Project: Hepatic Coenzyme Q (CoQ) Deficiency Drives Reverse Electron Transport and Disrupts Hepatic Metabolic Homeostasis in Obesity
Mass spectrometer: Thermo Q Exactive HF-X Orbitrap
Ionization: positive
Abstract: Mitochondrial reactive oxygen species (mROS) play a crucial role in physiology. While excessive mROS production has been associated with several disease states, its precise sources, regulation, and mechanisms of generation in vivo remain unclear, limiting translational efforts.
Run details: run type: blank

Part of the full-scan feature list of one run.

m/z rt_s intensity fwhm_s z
362.957 191 1.1e4 8 -
271.964 191 1.0e4 24 -
314.968 191 1.0e4 22 -
540.777 191 1.0e4 27 -
462.959 192 1.1e4 12 -
480.822 192 8.6e3 12 -
269.883 194 1.3e4 62 -
261.208 194 9.6e3 45 -
166.134 194 7.8e3 8 -
468.894 195 1.4e4 89 -
510.800 195 9.1e3 14 -
182.026 196 3.0e4 40 -
303.978 196 1.4e4 120 -
421.974 196 1.2e4 5 -
333.811 196 7.9e3 11 -
178.142 198 1.3e4 24 -
170.097 198 1.3e4 52 -
380.874 198 1.3e4 17 -
223.097 198 1.2e4 41 -
152.127 198 1.0e4 9 -
356.978 199 1.2e4 48 -
550.897 199 1.1e4 8 -
196.918 199 9.8e3 13 -
104.960 200 3.3e4 91 -
220.895 200 3.1e4 100 -
275.919 200 1.4e4 25 -
379.994 200 9.9e3 32 -
352.876 201 1.6e4 40 -
221.163 201 1.5e4 56 -
140.991 201 1.2e4 33 -
542.967 201 1.0e4 17 -
140.107 201 1.0e4 9 -
236.945 201 9.2e3 9 -
203.035 203 2.7e4 62 -
432.900 203 1.2e4 66 -
136.950 203 1.2e4 10 -
142.998 203 1.1e4 14 -
474.910 203 9.7e3 8 -
254.938 204 1.8e4 63 -
122.970 204 1.5e4 96 -
204.994 204 1.1e4 26 -
106.997 204 9.9e3 11 -
145.046 204 9.2e3 42 -
244.879 204 9.2e3 20 -
140.062 204 8.7e3 21 -
450.949 205 1.9e4 67 -
213.153 207 1.2e4 35 -
202.982 207 1.1e4 8 -
287.946 207 1.0e4 23 -
219.037 207 1.0e4 18 -
144.951 208 2.4e4 19 -
160.017 208 1.1e4 23 -
189.019 208 1.0e4 15 -
339.963 208 9.7e3 7 -
502.974 209 3.2e4 64 -
345.988 209 2.6e4 139 -
173.992 209 1.5e4 87 -
221.974 209 1.4e4 57 -
154.978 209 1.2e4 11 -
421.974 209 1.2e4 40 -
342.961 209 1.2e4 18 -
341.228 209 1.1e4 43 -
414.954 209 1.1e4 28 -
202.970 211 1.7e4 59 -
205.034 211 1.3e4 49 -
229.034 211 1.2e4 13 -
157.029 211 1.1e4 12 -
232.965 211 1.1e4 17 -
249.065 211 9.3e3 8 -
339.875 211 7.1e3 10 -
329.006 212 1.3e4 83 -
318.948 212 1.1e4 33 -
366.161 212 1.0e4 16 -
328.233 212 9.8e3 15 -
263.903 212 8.9e3 7 -
183.035 212 8.2e3 16 -
104.973 212 7.6e3 11 -
460.963 214 2.7e4 87 -
168.150 214 1.7e4 52 -
81.045 214 1.4e4 75 -
156.139 214 1.0e4 39 -
264.943 214 1.0e4 23 -
384.977 215 3.4e4 71 -
292.960 215 2.7e4 67 -
358.207 215 2.1e4 7 -
363.163 215 2.1e4 5 -
508.991 215 1.2e4 27 -
172.146 215 1.2e4 16 -
178.142 215 1.2e4 19 -
345.980 215 1.1e4 11 -
338.945 216 1.5e4 60 -
377.849 216 1.4e4 23 -
166.134 216 9.6e3 19 -
281.921 216 8.6e3 11 -
319.136 217 2.0e4 6 -
484.925 217 1.7e4 67 -
273.921 217 1.7e4 86 -
159.008 217 1.2e4 52 -
438.915 217 1.2e4 12 -
314.181 217 1.2e4 5 -
158.097 217 1.2e4 23 -
257.960 217 1.0e4 18 -
144.033 217 9.4e3 9 -
148.095 217 9.2e3 11 -
264.978 217 9.0e3 20 -
187.957 219 3.3e4 86 -
171.993 219 3.2e4 90 -
133.080 219 1.4e4 155 -
275.919 219 1.1e4 24 -
160.009 219 1.0e4 37 -
187.945 219 1.0e4 9 -
139.972 220 2.2e4 27 -
360.959 220 1.5e4 56 -
550.897 220 1.2e4 19 -
297.953 220 1.1e4 24 -
363.955 220 1.1e4 11 -
408.938 222 2.0e4 87 -
102.034 222 1.9e4 13 -
339.963 222 1.3e4 28 -
163.012 222 1.2e4 24 -
80.948 222 9.8e3 12 -
299.183 222 8.8e3 11 -
239.978 223 1.5e4 40 -
352.876 223 1.3e4 17 -
221.966 223 1.3e4 13 -
227.176 223 1.2e4 12 -
303.969 223 1.1e4 9 -
426.883 224 2.2e4 64 -
217.047 224 1.8e4 33 -
75.101 224 1.1e4 46 -
526.935 224 1.1e4 11 -
358.816 224 9.3e3 20 -
161.968 224 8.9e3 13 -
275.110 226 4.2e4 8 -
354.820 226 1.5e4 84 -
157.134 226 1.4e4 54 -
261.054 226 1.1e4 73 -
114.070 226 9.5e3 149 -
173.037 226 7.1e3 5 -
120.967 227 1.6e4 159 -
81.521 227 1.1e4 9 -
205.015 227 9.4e3 8 -
220.914 227 7.3e3 10 -
144.919 228 9.3e3 16 -
302.145 228 9.2e3 15 -
182.026 230 2.1e4 23 -
496.957 230 9.0e3 11 -
362.957 231 1.2e4 40 -
342.961 231 9.6e3 23 -
232.965 232 1.3e4 11 -
209.102 232 1.3e4 5 -
187.004 232 1.2e4 24 -
379.994 232 8.3e3 8 -
380.956 234 2.4e4 63 -
276.890 234 1.8e4 83 -
263.911 234 1.4e4 52 -
330.137 234 1.1e4 23 -
186.186 234 1.1e4 21 -
356.978 234 1.0e4 11 -
114.114 234 8.9e3 18 -
351.002 236 2.1e4 68 -
236.910 236 1.2e4 36 -
380.874 236 9.9e3 7 -
377.849 236 9.9e3 9 -
196.918 236 9.8e3 20 -
140.986 236 7.5e3 12 -
462.959 238 1.5e4 48 -
106.997 238 1.0e4 21 -
145.014 239 2.1e4 23 -
140.033 239 1.9e4 52 -
261.208 239 9.7e3 17 -
492.855 240 1.6e4 138 -
252.929 240 1.2e4 22 -
229.236 240 1.1e4 84 -
196.885 240 1.1e4 46 -
284.972 241 1.6e4 42 -
136.950 241 1.4e4 50 -
188.176 241 1.2e4 66 -
365.873 241 1.2e4 12 -
221.967 241 1.1e4 15 -
142.998 241 1.1e4 34 -
94.066 241 1.1e4 28 -
223.097 241 1.1e4 15 -
306.913 241 7.5e3 12 -
440.830 243 2.7e4 58 -
298.953 243 1.9e4 68 -
432.900 243 1.4e4 19 -
222.967 243 1.2e4 60 -
118.123 243 9.6e3 9 -
358.816 243 9.2e3 16 -
220.888 243 8.6e3 13 -
304.970 244 2.3e4 53 -
270.002 244 2.2e4 53 -
368.841 244 1.8e4 94 -
388.342 244 1.7e4 201 -
359.371 244 1.6e4 107 -
183.150 244 1.2e4 46 -
164.967 244 1.1e4 47 -
392.907 245 2.7e4 97 -
224.176 245 1.0e4 11 -
486.839 245 8.4e3 18 -
145.046 245 7.6e3 15 -
217.047 247 1.8e4 24 -
316.212 247 1.5e4 119 -
474.805 247 1.5e4 75 -
92.038 247 1.3e4 65 -
218.896 247 1.2e4 47 -
299.183 247 1.1e4 12 -
257.304 247 8.2e3 9 -
333.812 247 7.5e3 8 -
187.058 248 3.2e4 7 -
144.951 248 2.3e4 29 -
410.851 248 1.9e4 91 -
175.083 250 3.4e4 30 -
274.891 250 1.9e4 84 -
275.945 250 1.6e4 118 -
111.040 250 1.2e4 27 -
146.165 250 1.2e4 44 -
173.037 250 1.2e4 51 -
284.868 250 1.1e4 22 -
182.026 251 1.5e4 14 -
288.290 251 1.4e4 61 -
287.946 251 8.4e3 25 -
374.858 252 4.4e4 85 -
154.947 252 3.0e4 64 -
164.991 252 2.0e4 105 -
480.822 252 1.6e4 22 -
352.876 252 1.5e4 26 -
425.288 252 1.3e4 47 -
328.988 252 1.2e4 31 -
163.112 252 1.2e4 82 -
121.085 252 1.0e4 23 -
131.163 252 9.8e3 43 -
334.865 254 3.9e4 56 -
97.077 254 3.5e4 83 -
281.090 254 1.9e4 15 -
219.186 254 1.3e4 67 -
131.118 254 9.7e3 28 -
300.126 255 4.2e4 38 -
227.036 255 4.0e4 41 -
278.938 255 3.3e4 78 -
351.100 255 2.1e4 26 -
211.181 255 2.0e4 38 -
197.130 255 1.8e4 54 -
229.034 255 1.8e4 36 -
166.087 255 1.8e4 33 -
418.848 255 1.8e4 122 -
456.861 255 1.5e4 98 -
207.150 255 1.4e4 45 -
239.082 255 1.3e4 101 -
298.111 255 1.2e4 14 -
132.102 255 1.0e4 18 -
546.794 255 9.9e3 25 -
97.065 255 9.7e3 10 -
112.087 255 9.2e3 46 -
344.153 255 8.9e3 25 -
168.063 257 3.4e4 6 -
128.071 257 3.4e4 8 -
142.123 257 3.4e4 33 -
197.165 257 3.1e4 40 -
296.918 257 3.1e4 33 -
178.116 257 2.9e4 26 -
116.107 257 2.4e4 44 -
261.110 257 2.3e4 29 -
206.118 257 2.2e4 36 -
314.147 257 2.2e4 50 -
345.002 257 2.1e4 35 -
251.186 257 2.1e4 28 -
134.097 257 2.0e4 67 -
424.865 257 2.0e4 37 -
251.056 257 1.9e4 6 -
486.865 257 1.9e4 29 -
371.163 257 1.8e4 12 -
324.148 257 1.8e4 24 -
118.066 257 1.8e4 46 -
180.102 257 1.6e4 47 -
227.176 257 1.5e4 46 -
180.063 257 1.4e4 25 -
126.092 257 1.4e4 23 -
252.123 257 1.4e4 10 -
244.191 257 1.3e4 19 -
429.240 257 1.3e4 28 -
287.092 257 1.3e4 21 -
236.128 257 1.1e4 21 -
174.113 257 1.1e4 13 -
390.260 257 1.0e4 19 -
106.066 257 1.0e4 28 -
272.186 257 9.7e3 53 -
123.092 258 4.2e4 32 -
402.883 258 3.9e4 29 -
242.054 258 3.6e4 16 -
330.137 258 3.6e4 24 -
136.074 258 3.1e4 38 -
172.097 258 3.0e4 10 -
380.875 258 3.0e4 29 -
130.967 258 3.0e4 16 -
316.921 258 3.0e4 36 -
163.123 258 2.9e4 32 -
229.051 258 2.8e4 9 -
189.074 258 2.7e4 23 -
250.892 258 2.6e4 39 -
155.070 258 2.6e4 19 -
381.298 258 2.5e4 14 -
136.062 258 2.2e4 15 -
239.002 258 2.1e4 7 -
386.124 258 2.1e4 12 -
446.847 258 2.1e4 20 -
700.628 258 2.0e4 51 -
165.103 258 2.0e4 23 -
231.066 258 1.9e4 10 -
289.072 258 1.9e4 10 -
157.134 258 1.9e4 48 -
276.196 258 1.8e4 10 -
243.134 258 1.7e4 10 -
257.100 258 1.7e4 26 -
106.087 258 1.7e4 53 -
140.107 258 1.7e4 37 -
290.884 258 1.6e4 35 -
261.077 258 1.5e4 16 -
184.920 258 1.4e4 52 -
570.848 258 1.4e4 23 -
233.202 258 1.4e4 67 -
263.056 258 1.4e4 10 -
295.098 258 1.3e4 57 -
83.086 258 1.3e4 118 -
266.173 258 1.2e4 21 -
138.092 258 1.2e4 33 -
153.139 258 1.1e4 54 -
81.045 258 9.4e3 72 -
343.004 259 3.2e4 27 -
705.583 259 2.5e4 35 1
141.066 259 2.0e4 10 -
157.084 259 1.9e4 46 -
464.883 259 1.7e4 28 -
281.049 259 1.4e4 9 -
337.143 259 1.4e4 37 -
130.087 259 1.4e4 38 -
360.148 259 1.2e4 10 -
196.155 259 1.1e4 21 -
356.914 259 1.1e4 15 -
130.958 259 1.1e4 43 -
225.110 259 1.0e4 19 -
114.114 259 9.7e3 38 -
95.061 259 9.5e3 33 -
101.060 259 8.0e3 12 -
196.181 261 2.3e4 35 -
316.188 261 2.2e4 27 -
184.145 261 2.1e4 15 -
252.929 261 1.7e4 33 -
156.139 261 1.5e4 42 -
380.901 261 1.4e4 33 -
86.061 261 1.3e4 25 -
315.087 261 1.3e4 15 -
94.066 261 1.1e4 38 -
258.180 261 9.9e3 12 -
143.118 263 2.9e4 16 -
87.092 263 2.3e4 7 -
236.176 263 1.5e4 25 -
101.108 263 1.5e4 37 -
277.943 263 1.4e4 15 -
363.874 263 1.1e4 15 -
200.201 263 8.0e3 21 -
224.176 263 7.8e3 10 -
226.905 264 1.5e4 22 -
88.113 264 1.4e4 14 -
173.120 264 1.1e4 56 -
189.998 264 8.9e3 13 -
121.029 264 7.6e3 19 -
196.145 265 2.5e4 24 -
292.876 265 2.2e4 29 -
182.165 265 1.3e4 37 -
332.869 265 1.1e4 15 -
152.107 265 1.1e4 22 -
225.197 265 1.0e4 24 -
186.912 265 9.1e3 9 -
267.172 265 8.7e3 16 -
259.191 265 8.1e3 15 -
294.874 265 7.6e3 12 -
221.163 267 1.4e4 45 -
319.896 267 1.1e4 25 -
253.924 268 1.5e4 30 -
508.847 268 8.4e3 15 -
111.040 268 6.9e3 6 -
129.957 270 1.7e4 83 -
173.129 270 1.4e4 12 -
269.209 270 1.1e4 35 -
157.170 270 1.1e4 14 -
477.311 270 1.0e4 31 -
199.170 270 8.0e3 9 -
111.922 271 1.8e4 35 -
140.068 271 1.6e4 19 -
187.991 271 1.4e4 28 -
152.127 271 1.1e4 32 -
255.157 271 1.1e4 38 -
173.038 271 1.1e4 12 -
280.974 271 7.8e3 15 -
107.967 273 9.8e3 28 -
182.191 273 8.0e3 27 -
182.118 274 1.1e4 10 -
419.316 274 1.1e4 32 -
